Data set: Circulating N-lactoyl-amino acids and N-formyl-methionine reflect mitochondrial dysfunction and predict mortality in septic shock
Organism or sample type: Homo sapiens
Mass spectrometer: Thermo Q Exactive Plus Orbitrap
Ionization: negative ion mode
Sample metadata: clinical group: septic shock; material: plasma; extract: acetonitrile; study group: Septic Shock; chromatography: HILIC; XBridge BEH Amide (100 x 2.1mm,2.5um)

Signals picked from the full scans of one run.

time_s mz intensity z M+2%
223 186.114 1.4e5 - -
223 361.151 1.2e5 - -
223 157.062 1.2e5 - -
223 337.168 1.1e5 - -
223 286.116 1.1e5 - -
223 171.103 1.0e5 - -
223 164.072 1.0e5 - -
223 171.066 9.9e4 - -
223 191.056 9.9e4 - -
223 137.987 9.7e4 - -
223 172.062 8.8e4 - -
223 100.041 7.9e4 - -
223 113.061 7.7e4 - -
223 124.040 7.7e4 - -
223 140.035 7.4e4 - -
223 123.057 7.0e4 - -
223 170.046 5.0e4 - -
224 260.097 7.0e5 - -
224 144.030 5.7e5 - -
224 548.124 5.7e5 1 -
224 195.033 5.7e5 - -
224 253.145 5.5e5 1 -
224 115.040 5.2e5 - -
224 180.034 5.1e5 - -
224 234.081 4.2e5 - -
224 207.014 3.5e5 - -
224 275.095 3.2e5 - -
224 532.183 3.1e5 1 -
224 302.057 3.0e5 - -
224 321.156 2.6e5 - -
224 306.072 2.6e5 - -
224 415.152 2.0e5 - -
224 249.061 1.9e5 - -
224 111.045 1.9e5 - -
224 157.087 1.7e5 - -
224 159.030 1.7e5 - -
224 187.061 1.6e5 - -
224 112.041 1.5e5 - -
224 251.021 1.3e5 - -
224 185.082 1.1e5 - -
224 297.028 1.1e5 - -
224 253.083 1.1e5 - -
224 471.095 9.5e4 - -
224 206.018 8.8e4 - -
224 331.115 8.3e4 - -
224 253.218 7.9e4 - -
224 92.975 7.5e4 - -
224 127.077 6.6e4 - -
224 141.031 6.0e4 - -
224 277.096 5.9e4 - -
224 182.046 5.9e4 - -
226 329.093 3.1e5 - -
226 103.036 2.8e5 - -
226 150.056 2.0e5 - -
226 182.950 1.9e5 - -
226 284.991 1.8e5 - -
226 139.007 1.7e5 - -
226 143.071 1.5e5 - -
226 243.160 1.5e5 - -
226 158.046 1.3e5 - -
226 110.025 1.2e5 - -
226 267.035 9.6e4 - -
226 328.999 7.8e4 - -
227 233.084 8.2e5 1 -
227 100.004 7.0e5 - -
227 113.025 6.3e5 - -
227 128.047 6.1e5 - -
227 262.014 3.9e5 - -
227 193.087 3.2e5 - -
227 230.023 3.0e5 - -
227 232.088 1.8e5 - -
227 236.103 1.7e5 - -
227 164.023 1.5e5 - -
227 232.020 1.2e5 - -
227 219.051 1.1e5 - -
227 91.051 6.9e4 - -
228 312.074 8.9e5 1 -
228 137.024 8.9e5 - -
228 224.028 5.7e5 - -
228 465.107 5.6e5 - -
228 218.067 4.1e5 - -
228 401.146 3.9e5 - -
228 232.976 3.1e5 - -
228 283.069 3.0e5 - -
228 232.050 2.5e5 - -
228 323.134 2.1e5 - -
228 162.023 2.1e5 - -
228 96.960 1.7e5 - -
228 136.040 1.6e5 - -
228 267.045 1.5e5 - -
228 359.135 1.4e5 - -
228 204.088 1.3e5 - -
228 141.019 1.3e5 - -
228 325.166 1.3e5 - -
228 303.002 1.3e5 - -
228 163.007 1.3e5 - -
228 355.068 1.2e5 - -
228 312.909 1.1e5 - -
228 309.652 1.1e5 - -
228 242.044 8.1e4 - -
228 168.042 8.0e4 - -
228 464.302 7.3e4 - -
228 134.074 6.6e4 - -
229 208.935 8.1e5 - -
229 273.146 4.6e5 - -
229 539.251 3.9e5 - -
229 273.092 3.3e5 - -
229 210.932 2.9e5 - -
229 197.046 2.5e5 - -
229 319.045 2.2e5 - -
229 157.028 2.2e5 - -
229 202.072 2.1e5 - -
229 251.095 1.7e5 - -
229 123.045 1.7e5 - -
229 393.060 1.5e5 - -
229 425.037 1.2e5 - -
229 372.971 1.2e5 - -
229 361.027 1.1e5 - -
229 325.050 9.2e4 - -
229 159.025 7.6e4 - -
229 431.193 7.0e4 - -
229 205.087 7.0e4 - -
229 130.087 6.5e4 - -
229 102.038 5.5e4 - -
230 135.895 8.8e5 1 31
230 262.039 5.8e5 1 -
230 194.906 4.6e5 - -
230 181.072 4.4e5 - -
230 132.900 4.2e5 - -
230 121.051 2.9e5 - -
230 160.936 2.3e5 - -
230 267.124 2.1e5 - -
230 193.046 2.0e5 - -
230 190.036 1.7e5 - -
230 272.105 1.7e5 - -
230 142.999 1.6e5 - -
230 386.092 1.6e5 - -
230 179.038 1.4e5 - -
230 371.105 1.1e5 - -
230 173.057 7.4e4 - -
230 597.185 6.9e4 - -
230 429.177 6.5e4 - -
230 153.869 6.3e4 - -
230 132.946 5.7e4 - -
230 134.047 5.1e4 - -
230 191.010 4.6e4 - -
232 214.997 7.4e5 - -
232 193.036 6.8e5 - -
232 456.134 6.7e5 1 -
232 315.042 6.4e5 1 -
232 175.025 5.7e5 - -
232 511.292 5.1e5 1 -
232 213.017 4.8e5 - -
232 186.077 4.7e5 - -
232 267.074 4.0e5 - -
232 528.090 3.8e5 - -
232 142.087 3.7e5 - -
232 220.971 3.4e5 - -
232 112.015 3.1e5 - -
232 537.235 2.8e5 - -
232 389.138 2.7e5 - -
232 341.070 2.3e5 - -
232 162.843 2.2e5 - -
232 343.995 2.1e5 - -
232 164.840 1.8e5 - -
232 147.047 1.8e5 - -
232 405.133 1.7e5 - -
232 222.968 1.6e5 - -
232 280.083 1.6e5 - -
232 276.978 1.6e5 - -
232 201.027 1.6e5 - -
232 382.098 1.5e5 - -
232 372.050 1.4e5 - -
232 115.015 1.2e5 - -
232 140.913 1.2e5 - -
232 332.077 1.2e5 - -
232 219.037 1.1e5 - -
232 235.062 1.1e5 - -
232 509.276 1.1e5 - -
232 216.052 1.1e5 - -
232 158.021 1.1e5 - -
232 253.072 1.1e5 - -
232 163.025 1.0e5 - -
232 166.984 1.0e5 - -
232 166.835 8.8e4 - -
232 221.082 8.2e4 - -
232 169.834 8.1e4 - -
232 138.890 7.8e4 - -
232 391.135 7.5e4 - -
232 238.913 7.2e4 - -
232 235.069 6.8e4 - -
232 168.858 6.3e4 - -
232 384.095 6.2e4 - -
232 226.817 6.2e4 - -
232 184.062 6.1e4 - -
232 239.129 5.8e4 - -
232 105.038 5.0e4 - -
233 147.030 7.7e5 - -
233 269.067 6.7e5 - -
233 152.884 5.6e5 - -
233 268.801 5.4e5 - -
233 189.034 5.3e5 - -
233 150.887 5.1e5 - -
233 270.798 3.8e5 - -
233 210.843 3.4e5 - -
233 293.998 3.1e5 - -
233 337.041 3.0e5 - -
233 208.846 2.9e5 - -
233 251.129 2.5e5 - -
233 212.840 2.2e5 - -
233 363.049 1.9e5 - -
233 215.015 1.8e5 - -
233 154.881 1.8e5 - -
233 284.775 1.5e5 - -
233 317.115 1.4e5 - -
233 225.114 1.4e5 - -
233 155.046 1.2e5 - -
233 263.052 1.2e5 - -
233 286.772 1.2e5 - -
233 282.778 1.1e5 - -
233 272.795 1.1e5 - -
233 260.042 9.0e4 - -
233 142.910 8.7e4 - -
233 200.987 8.5e4 - -
233 210.041 8.5e4 - -
233 191.067 8.5e4 - -
233 182.032 8.2e4 - -
233 278.975 7.8e4 - -
233 261.089 7.6e4 - -
233 167.837 7.4e4 - -
233 324.763 7.1e4 - -
233 226.997 6.6e4 - -
233 330.754 6.0e4 - -
233 342.734 5.8e4 - -
233 231.028 5.5e4 - -
233 384.719 5.5e4 - -
233 203.093 5.2e4 - -
233 224.820 4.9e4 - -
233 228.814 3.9e4 - -
234 96.970 7.2e5 - -
234 87.045 7.1e5 - -
234 321.064 4.6e5 - -
234 201.054 4.5e5 - -
234 241.145 3.4e5 - -
234 266.804 3.1e5 - -
234 98.967 2.9e5 - -
234 525.271 2.5e5 - -
234 399.130 2.3e5 1 -
234 506.113 2.3e5 - -
234 119.947 2.2e5 - -
234 326.760 1.6e5 - -
234 233.103 1.5e5 - -
234 203.051 1.3e5 - -
234 328.757 1.2e5 - -
234 320.068 1.1e5 - -
234 315.182 9.4e4 - -
234 121.944 7.5e4 - -
234 129.014 7.5e4 - -
234 132.013 7.1e4 - -
234 545.188 6.9e4 - -
234 386.716 6.1e4 - -
234 406.143 4.4e4 - -
235 229.145 3.0e5 - -
235 325.081 1.1e5 - -
235 227.129 1.0e5 - -
235 185.046 5.5e4 - -
235 181.124 5.2e4 - -
235 223.098 4.7e4 - -
237 99.009 6.1e5 - -
237 99.046 5.7e5 - -
237 391.033 3.5e5 1 -
237 142.020 1.8e5 - -
237 299.028 1.1e5 - -
237 566.334 1.1e5 - -
237 365.090 1.1e5 - -
237 390.037 1.0e5 - -
237 226.072 9.6e4 - -
237 244.083 8.5e4 - -
237 296.018 7.8e4 - -
237 127.002 7.0e4 - -
237 218.058 6.7e4 - -
237 355.104 6.2e4 - -
237 368.118 6.1e4 - -
237 343.029 5.9e4 - -
237 250.976 5.0e4 - -
238 401.146 4.8e5 1 -
238 160.062 4.0e5 - -
238 172.098 3.3e5 - -
238 186.978 2.1e5 - -
238 405.029 1.8e5 - -
238 156.967 1.4e5 - -
238 248.979 1.2e5 - -
238 236.057 9.0e4 - -
238 188.975 6.0e4 - -
238 191.108 4.9e4 - -
238 158.965 4.9e4 - -
238 274.982 4.4e4 - -
238 214.926 4.1e4 - -
239 131.071 4.8e5 - -
239 232.976 3.4e5 - -
239 532.183 2.8e5 1 -
239 326.089 1.5e5 - -
239 80.965 1.0e5 - -
239 110.976 7.8e4 - -
239 204.989 7.7e4 - -
239 433.029 5.4e4 - -
239 378.242 4.4e4 - -
240 300.040 7.9e5 - -
240 230.997 3.1e5 - -
240 91.030 1.9e5 - -
240 124.002 1.7e5 - -
240 354.084 1.2e5 - -
240 390.982 1.2e5 - -
240 254.034 1.2e5 - -
240 171.078 5.0e4 - -
240 330.139 4.6e4 - -
240 74.962 4.5e4 - -
240 143.021 3.9e4 - -
242 156.991 2.8e5 - -
242 276.109 2.6e5 - -
242 307.019 1.5e5 - -
242 187.073 6.2e4 - -
242 246.099 4.8e4 - -
242 312.086 4.2e4 - -
243 347.037 6.9e5 - -
243 165.019 6.8e5 - -
243 539.250 4.9e5 1 -
243 443.156 3.2e5 1 -
243 227.104 2.8e5 - -
243 133.051 2.7e5 - -
243 243.018 2.5e5 - -
243 212.969 2.4e5 - -
243 327.652 2.0e5 - -
243 415.125 2.0e5 - -
243 311.027 1.9e5 - -
243 369.019 1.8e5 - -
243 304.094 1.7e5 - -
243 204.080 1.4e5 - -
243 560.067 1.2e5 - -
243 254.935 1.1e5 - -
243 156.007 8.7e4 - -
243 618.026 6.0e4 - -
243 620.023 4.7e4 - -
244 541.266 9.0e5 1 -
244 188.057 8.4e5 - -
244 333.009 5.8e5 - -
244 349.017 4.4e5 - -
244 116.051 2.9e5 - -
244 288.041 2.4e5 - -
244 89.051 2.2e5 - -
244 239.988 2.0e5 - -
244 363.074 1.9e5 - -
244 263.038 1.8e5 - -
244 260.953 1.4e5 - -
244 214.966 1.2e5 - -
244 378.955 1.1e5 - -
244 241.057 9.1e4 - -
245 85.030 6.5e5 - -
245 261.041 5.3e5 - -
245 292.048 3.8e5 - -
245 314.994 3.0e5 - -
245 246.992 2.6e5 - -
245 319.000 2.2e5 - -
245 320.997 1.6e5 - -
245 118.918 1.2e5 - -
246 264.089 8.2e5 - -
246 171.028 7.4e5 - -
246 260.083 5.7e5 - -
246 231.062 5.6e5 - -
246 357.067 5.4e5 - -
246 146.983 3.5e5 - -
246 301.166 3.4e5 - -
246 399.130 3.0e5 - -
246 339.056 2.9e5 - -
246 206.067 2.9e5 - -
246 217.030 2.7e5 - -
246 115.921 2.5e5 - -
246 283.012 2.1e5 - -
246 263.093 2.0e5 - -
246 277.074 1.8e5 - -
246 134.897 1.6e5 - -
246 269.979 1.2e5 - -
246 99.020 1.2e5 - -
246 285.146 1.1e5 - -
246 376.959 1.1e5 - -
246 246.075 1.0e5 - -
246 276.085 9.1e4 - -
246 220.022 8.5e4 - -
246 291.051 6.8e4 - -
246 148.033 6.8e4 - -
247 90.019 8.8e5 - -
247 227.033 7.0e5 - -
247 196.048 6.0e5 - -
247 164.065 5.9e5 - -
247 277.015 5.6e5 - -
247 164.079 4.8e5 - -
247 93.039 4.1e5 - -
247 160.041 3.9e5 - -
247 118.031 3.6e5 - -
247 256.103 3.1e5 - -
